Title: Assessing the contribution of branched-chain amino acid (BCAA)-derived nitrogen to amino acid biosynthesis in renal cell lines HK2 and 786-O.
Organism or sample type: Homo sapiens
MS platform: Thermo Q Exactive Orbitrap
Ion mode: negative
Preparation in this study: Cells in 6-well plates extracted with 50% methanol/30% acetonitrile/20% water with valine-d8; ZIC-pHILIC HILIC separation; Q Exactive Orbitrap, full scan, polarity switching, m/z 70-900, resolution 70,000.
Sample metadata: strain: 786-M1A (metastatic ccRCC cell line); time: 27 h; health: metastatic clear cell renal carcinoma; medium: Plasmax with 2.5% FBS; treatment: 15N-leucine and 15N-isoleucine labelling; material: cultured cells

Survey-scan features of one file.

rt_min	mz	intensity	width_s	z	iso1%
10.24	143.107	1.2e6	23	-	-
10.24	132.867	9.8e5	6	-	-
10.29	94.980	7.8e6	9	-	-
10.31	90.971	9.5e5	19	-	-
10.33	172.957	7.3e6	34	-	-
10.33	232.924	1.5e6	20	-	-
10.39	161.045	7.1e6	11	1	7
10.41	94.980	7.8e6	47	-	-
10.41	143.107	1.1e6	29	-	-
10.41	104.035	1.0e6	15	-	-
10.43	218.066	4.2e6	7	1	8
10.43	219.063	1.1e6	9	1	6
10.45	146.045	8.7e7	5	-	-
10.45	147.042	2.3e7	5	1	3
10.50	132.867	3.2e6	9	-	-
10.50	328.058	3.1e6	16	1	5
10.52	308.071	6.6e6	14	1	15
10.52	613.159	2.3e6	10	1	62
10.52	152.534	2.3e6	14	2	13
10.54	306.076	1.9e8	14	-	-
10.54	307.072	4.4e7	15	-	-
10.54	93.034	2.1e6	35	-	-
10.54	309.068	2.1e6	15	1	12
10.54	272.088	1.5e6	14	1	11
10.54	308.079	1.2e6	14	-	-
10.56	189.053	1.2e6	15	1	5
10.58	188.056	3.9e6	16	1	8
10.58	115.076	2.1e6	29	-	-
10.60	146.045	3.4e8	9	1	6
10.60	147.042	9.2e7	9	1	6
10.60	157.123	1.2e6	50	-	-
10.62	128.035	2.8e7	15	1	5
10.62	102.056	2.5e7	15	1	5
10.62	129.032	7.1e6	15	1	6
10.62	103.053	6.9e6	14	1	5
10.62	168.027	5.9e6	19	1	6
10.62	315.080	3.3e6	12	-	-
10.62	316.076	1.8e6	11	-	-
10.64	146.039	2.4e6	12	-	-
10.66	146.041	2.0e6	14	-	-
